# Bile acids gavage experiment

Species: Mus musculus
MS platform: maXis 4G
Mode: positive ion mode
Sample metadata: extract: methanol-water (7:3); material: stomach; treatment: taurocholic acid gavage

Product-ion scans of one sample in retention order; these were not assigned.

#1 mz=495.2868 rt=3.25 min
strong (>30%): 493.278
medium (5-30%): 110.075 116.076 120.087 129.104 136.076 141.102 147.077 155.124 167.076 169.132 201.123 213.083 214.189 229.202 231.097 251.070 265.086 266.101 400.216 450.243 495.292
weak (<5%): 102.058 114.061 161.094 217.079 227.137 244.166 268.127 278.094 328.161 349.162 381.245 419.214 422.168 464.240

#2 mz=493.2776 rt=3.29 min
strong (>30%): 129.105 251.067 265.085 493.278
medium (5-30%): 84.086 98.102 110.074 111.099 119.051 120.061 129.143 130.051 136.078 141.107 155.119 169.116 171.118 185.094 201.125 212.178 213.121 214.191 215.113 216.138 217.146 225.087 226.119 226.154 229.117 229.207 252.073 266.088 322.150 365.187 464.255 476.252

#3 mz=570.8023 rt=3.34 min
strong (>30%): 129.105 130.052
medium (5-30%): 84.087 102.060 104.056 136.080 147.115 171.117 185.091 189.086 193.088 197.127 198.122 201.086 209.097 211.146 213.086 215.139 226.128 227.069 227.105 228.108 240.134 243.139 244.132 245.131 259.095 267.100 275.210 325.191 344.128 366.262 373.171 415.176 472.230 519.285

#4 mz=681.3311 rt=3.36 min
strong (>30%): 211.144 279.097 344.180 681.331
medium (5-30%): 86.100 129.106 136.077 147.079 183.152 226.154 233.092 240.133 244.131 247.128 251.102 280.099 313.189 345.182 355.164 472.240 509.751 515.240 542.287 542.790 543.281 558.273 585.253 600.816 617.326
weak (<5%): 102.060 226.117 258.143 275.135 403.227 476.265 612.332

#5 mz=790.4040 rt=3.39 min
strong (>30%): 421.210 609.338 790.405
medium (5-30%): 129.105 213.126 244.133 245.130 348.068 422.209 467.262 522.263 535.256 538.296 610.330
weak (<5%): 184.076 187.112 205.080 275.138 355.158 359.205 370.213 371.217 446.716 450.223 511.299 521.265 539.312 567.167 581.318 592.306 593.253 644.024 673.293 713.842 748.368 760.436

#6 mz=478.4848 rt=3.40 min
strong (>30%): 102.060 129.104
medium (5-30%): 84.086 86.102 104.058 130.053 130.091 130.106 136.078 147.116 169.132 173.095 184.110 185.099 197.130 201.087 209.091 213.087 215.140 216.139 226.119 227.118 234.146 240.134 243.138 244.127 247.077 344.123 355.170 362.237 365.184 373.176 391.198
weak (<5%): 187.111 201.123 258.147

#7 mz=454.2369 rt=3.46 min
strong (>30%): 110.074 156.078 185.165 187.146 292.199 433.197
medium (5-30%): 86.103 120.083 136.079 141.105 143.102 147.047 155.119 169.097 173.096 183.146 186.170 188.157 197.113 201.123 204.105 213.163 214.163 215.138 226.119 237.133 255.143 273.156 284.125 296.137 308.205 314.205 326.166 423.236 424.241 454.234

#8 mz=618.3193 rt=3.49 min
strong (>30%): 110.072 120.087 129.106 136.079 141.103 211.144 217.088 217.134 226.120 243.116 245.130 393.967 540.017
medium (5-30%): 86.100 104.057 111.095 145.057 159.080 169.138 173.087 173.131 183.146 195.078 213.127 229.133 240.137 282.134 339.165 356.184 359.167 377.191 390.188 404.243 413.970 477.990 558.027

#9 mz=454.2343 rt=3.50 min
strong (>30%): 110.074 147.048 156.080 163.041 185.166 187.145 204.102 220.099 292.201 293.206 308.195 454.231
medium (5-30%): 86.101 116.074 120.084 129.108 141.105 169.100 169.137 183.114 205.105 213.159 215.139 221.128 229.155 237.121 255.146 274.192 275.177 284.122 290.178 291.171 296.134 309.200 326.180 423.237

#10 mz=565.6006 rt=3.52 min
strong (>30%): 102.059 129.105 213.087 226.118 409.209
medium (5-30%): 84.086 86.102 104.057 120.084 130.053 130.090 130.108 147.079 147.115 185.090 201.089 209.096 215.143 235.109 240.133 243.133 244.130 262.140 263.138 344.125 355.163 373.172 390.215 391.201 410.209 415.163 519.297 520.238 537.299 544.204 565.604

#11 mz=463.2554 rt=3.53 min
strong (>30%): 139.114 162.023 173.128
medium (5-30%): 84.089 86.099 87.061 102.059 105.072 110.064 110.074 120.086 129.104 130.053 132.084 135.121 140.118 144.019 150.058 155.084 174.132 179.050 180.082 185.094 186.123 187.111 197.118 199.108 201.121 202.128 208.115 226.158 227.139 230.127 239.109 242.122 263.143

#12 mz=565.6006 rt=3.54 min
strong (>30%): 129.105 213.085 226.121
medium (5-30%): 84.051 84.086 86.101 102.059 104.057 120.084 130.053 130.092 136.078 147.115 155.083 185.097 185.161 187.073 201.092 209.093 215.140 227.063 240.135 243.133 244.130 258.141 262.138 344.124 373.175 391.193 409.207 410.213 415.164 502.220 520.236 537.298 544.201

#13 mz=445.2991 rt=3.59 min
strong (>30%): 185.167 187.146 233.150
medium (5-30%): 86.101 110.073 132.104 136.080 138.091 173.131 186.169 188.150 201.124 213.158 215.139 234.152 243.135 314.207
weak (<5%): 84.089 86.084 120.068 128.110 143.083 147.118 163.043 183.114 183.153 195.117 197.129 198.112 209.136 225.128 265.083 296.218 298.090 315.211 323.129

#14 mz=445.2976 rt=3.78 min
strong (>30%): 173.130
medium (5-30%): 86.101 120.086 129.105 130.109 143.087 174.130 185.092 201.125 213.091 245.182
weak (<5%): 87.064 95.094 101.076 110.076 120.056 131.048 132.099 133.035 136.080 147.124 151.062 179.099 181.104 200.179 204.139 207.114 209.115 213.992 227.098 229.059 258.153 286.118 350.207 411.292 425.225

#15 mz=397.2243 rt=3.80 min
strong (>30%): 129.106 173.129 226.119 244.129
medium (5-30%): 84.084 86.101 101.109 113.078 120.087 128.106 130.109 131.087 132.105 136.079 153.102 159.079 174.132 183.113 184.109 198.126 201.125 209.094 210.096 227.108 232.152 245.132 258.155 279.171 304.161 356.161 373.183 374.181 391.193 392.167 392.195 395.223

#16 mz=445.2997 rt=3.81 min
strong (>30%): 173.130 201.122
medium (5-30%): 84.090 86.102 110.064 114.061 120.086 124.125 129.073 129.105 136.079 137.077 141.110 142.139 144.089 145.027 149.029 157.108 159.093 162.016 172.117 174.136 181.098 184.108 190.068 199.183 201.070 210.161 217.027 217.142 230.036 240.056 248.112 251.095 255.137 297.178

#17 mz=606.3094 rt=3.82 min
strong (>30%): 136.079 171.151 199.145
medium (5-30%): 137.082 143.048 159.086 182.081 187.109 200.143 201.144 211.103 213.083 213.119 213.156 226.149 229.128 230.113 233.126 240.177 243.138 256.139 263.143 294.137 315.186 316.136 339.184 344.201 345.202 353.191 362.205 376.231 399.185 441.235 507.733 560.904 606.309

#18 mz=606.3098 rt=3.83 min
strong (>30%): 136.079 171.151 199.146
medium (5-30%): 116.073 129.104 137.083 146.066 198.125 200.146 201.125 211.142 213.088 233.135 256.141 258.160 261.125 284.130 301.071 317.179 362.213 363.206 425.714 426.214 507.240 567.284 568.294
weak (<5%): 120.084 229.118 262.117 263.139 272.114 367.208 390.702 439.240 447.208 606.312

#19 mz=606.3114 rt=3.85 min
strong (>30%): 136.078 171.150 199.145
medium (5-30%): 137.081 172.154 200.149 233.135 261.121 284.139 317.182 362.206 425.713 426.216 466.236 507.247 507.747 567.288
weak (<5%): 129.105 159.091 187.106 256.142 263.137 338.188 568.292 606.312

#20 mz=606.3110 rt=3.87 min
strong (>30%): 136.079 171.150 199.146
medium (5-30%): 200.148 284.141 317.188 362.207 425.715 426.214 507.240 567.287
weak (<5%): 129.104 137.084 159.097 211.147 233.133 235.147 256.144 261.122 263.128 363.211 385.195 388.195 416.717 466.242 507.745 568.289 606.313

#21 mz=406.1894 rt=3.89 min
strong (>30%): 110.074 120.084 136.078 166.064 192.100 235.120 237.124 303.142 400.192
medium (5-30%): 101.076 107.050 111.080 129.105 130.064 135.076 138.065 146.059 146.108 156.080 159.073 162.105 167.066 174.099 175.103 193.096 201.117 207.123 217.134 238.123 253.136 257.144 285.133 304.145 364.172 384.204 400.150

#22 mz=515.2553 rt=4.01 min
strong (>30%): 120.085 129.103 207.113 235.120 303.143 400.194
medium (5-30%): 83.067 84.070 86.100 110.075 113.075 121.087 141.064 159.081 166.061 171.113 181.098 195.113 199.112 211.132 211.151 212.139 217.133 218.138 237.134 238.124 245.121 247.117 287.169 288.145 304.143 305.130 330.146 382.189 401.199 501.301

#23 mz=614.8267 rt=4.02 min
strong (>30%): 245.075
medium (5-30%): 101.075 110.069 129.106 136.084 158.097 159.094 166.086 181.097 188.076 213.082 214.135 217.081 228.049 246.078 247.080 298.139 314.137 343.181 344.144 371.170 411.223 458.306 545.245 571.390 587.227 614.831
weak (<5%): 84.083 157.099 181.066 198.116 222.102 315.127 357.702 424.258 569.202

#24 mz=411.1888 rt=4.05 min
strong (>30%): 145.030 147.047 177.058
medium (5-30%): 117.035 119.051 146.029 148.056 149.064 178.060 228.049 230.047
weak (<5%): 107.051 128.954 134.044 145.008 166.063 199.179 392.231 409.247

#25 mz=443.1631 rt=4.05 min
strong (>30%): 233.079
medium (5-30%): 145.034 149.064 177.054 234.084
weak (<5%): 93.049 112.092 117.038 120.078 129.065 134.035 136.061 137.091 159.079 159.112 163.119 175.086 191.080 201.125 204.077 212.096 213.153 248.133 250.146 310.219 369.251

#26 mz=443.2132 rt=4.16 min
strong (>30%): 145.031 177.056
medium (5-30%): 137.064 149.062 178.058 250.149 267.167
weak (<5%): 117.035 179.065 251.149

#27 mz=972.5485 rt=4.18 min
strong (>30%): 490.264 972.563
medium (5-30%): 84.049 198.137 242.145 244.124 245.128 246.141 247.146 316.071 316.210 327.169 344.196 352.203 353.180 370.203 376.188 407.190 438.280 451.227 460.226 465.283 466.263 473.257 483.285 484.293 485.182 491.268 492.269 603.353 604.351 667.115 811.476 826.489 827.472 859.423

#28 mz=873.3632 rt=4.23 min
strong (>30%): 433.168 463.179 464.188
medium (5-30%): 120.086 159.091 172.116 177.054 181.102 186.089 188.102 201.078 207.130 213.009 219.131 233.136 234.109 238.073 245.137 265.152 283.101 356.118 376.215 377.183 429.170 434.173 437.219 486.229 559.318 711.676 733.031 770.354 833.729 871.051 871.464

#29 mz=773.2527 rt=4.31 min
strong (>30%): 463.183 464.183
medium (5-30%): 85.092 86.101 110.072 129.106 147.079 169.093 177.050 179.150 190.046 192.071 197.091 207.070 208.057 243.132 246.129 255.103 260.099 283.149 311.081 337.191 373.191 433.171 463.111 465.185 480.273 481.278 513.242 560.255 620.233 669.423 713.366 764.127
weak (<5%): 228.095 234.103

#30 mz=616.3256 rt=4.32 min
strong (>30%): 226.120 243.109 243.133 354.176 359.169 501.242 586.336 614.330
medium (5-30%): 86.101 101.076 120.082 198.126 217.133 242.150 244.135 260.155 276.136 308.085 339.163 340.152 355.175 356.198 357.179 360.170 374.205 376.196 389.220 467.266 470.211 471.192 473.245 487.230 502.256 587.344 597.302 601.292

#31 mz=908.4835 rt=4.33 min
strong (>30%): 463.184 464.183 465.188
medium (5-30%): 177.055 257.126 353.179 370.206 426.203 466.194 483.293
weak (<5%): 198.122 207.064 240.097 258.126 337.253 361.143 375.184 376.198 426.237 427.214 451.229 455.294 463.124 465.273 466.266 480.271 481.279 496.222 749.405 773.863

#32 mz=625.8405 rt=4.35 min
strong (>30%): 217.133 245.127 426.202 622.023 623.029
medium (5-30%): 165.055 182.084 187.150 211.146 215.118 218.139 226.118 239.117 240.097 246.136 257.132 260.164 277.143 326.200 329.146 330.154 331.152 354.173 368.159 427.204 462.272 486.221 487.244 501.243 539.283 599.313 600.314 614.339 618.335 623.985 624.036

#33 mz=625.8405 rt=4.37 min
strong (>30%): 622.021 623.032
medium (5-30%): 130.083 134.045 136.078 182.083 217.130 226.117 245.132 329.141 339.209 356.238 358.169 359.166 368.155 426.200 427.202 438.264 471.260 472.256 474.721 486.163 539.268 622.224 624.025
weak (<5%): 120.084 147.079 148.077 216.135 353.180 381.218 400.252 479.182 500.293 501.238 527.631

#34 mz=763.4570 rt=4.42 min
strong (>30%): 393.222 394.224
medium (5-30%): 120.084 375.212
weak (<5%): 119.090 127.093 130.069 187.107 191.084 211.134 213.096 225.123 228.124 280.087 329.191 349.200 376.176 376.224 383.243 395.225 653.193 662.454

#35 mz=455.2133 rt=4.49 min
strong (>30%): 145.032 177.056
medium (5-30%): 105.083 117.037 146.034 149.059 162.911 178.067 191.106 279.171
weak (<5%): 211.028 246.112 310.112 356.156 416.132

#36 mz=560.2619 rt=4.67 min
strong (>30%): 560.260
medium (5-30%): 143.033 177.058 249.167 251.186 337.250 396.265 462.273 506.220 516.183 524.246 534.190 554.237
weak (<5%): 95.090 105.076 133.105 150.103 169.078 202.179 223.159 287.056 295.201 375.240 379.243 517.268 540.270 558.237

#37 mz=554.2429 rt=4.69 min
strong (>30%): 148.006 554.245
medium (5-30%): 184.075 359.233 377.244 395.260 413.266 484.246 485.252 500.209 502.254 504.247 520.253 521.270 536.241 538.281
weak (<5%): 86.075 97.063 104.107 177.055 177.128 185.077 213.162 227.143 243.175 313.117 396.258 398.196 414.266 462.281 486.252 503.253 517.179 518.241 537.240 538.234

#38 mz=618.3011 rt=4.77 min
strong (>30%): 211.132 477.991 540.006 558.008
medium (5-30%): 97.072 97.106 134.039 139.117 147.088 147.124 165.018 179.052 181.086 189.119 205.122 206.976 208.073 213.164 225.992 242.127 243.141 246.923 269.082 295.184 295.228 296.226 333.957 351.955 353.934 353.956 371.969 376.071 393.965 434.112 476.003 477.948

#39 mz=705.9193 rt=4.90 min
strong (>30%): 183.149 211.144 313.189 353.228 375.212 376.221 377.230
medium (5-30%): 120.084 129.110 184.154 195.137 200.099 270.181 279.170 280.166 298.175 301.220 342.173 351.215 352.222 354.232 367.199 378.238 384.225 399.202 411.265 438.236 463.262 464.251 508.316 540.343 580.343 608.346 625.360 644.021 673.392

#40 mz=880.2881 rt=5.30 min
strong (>30%): 177.057
medium (5-30%): 109.036 127.046 158.091 169.051 178.056 285.075 345.091 464.277 503.252 557.166 558.170
weak (<5%): 110.038 119.083 138.063 141.071 145.031 147.038 217.083 286.080 290.092 296.159 343.064 346.098 399.192 415.209 421.335 427.175 511.203 526.194 541.171 552.251 559.165 769.425
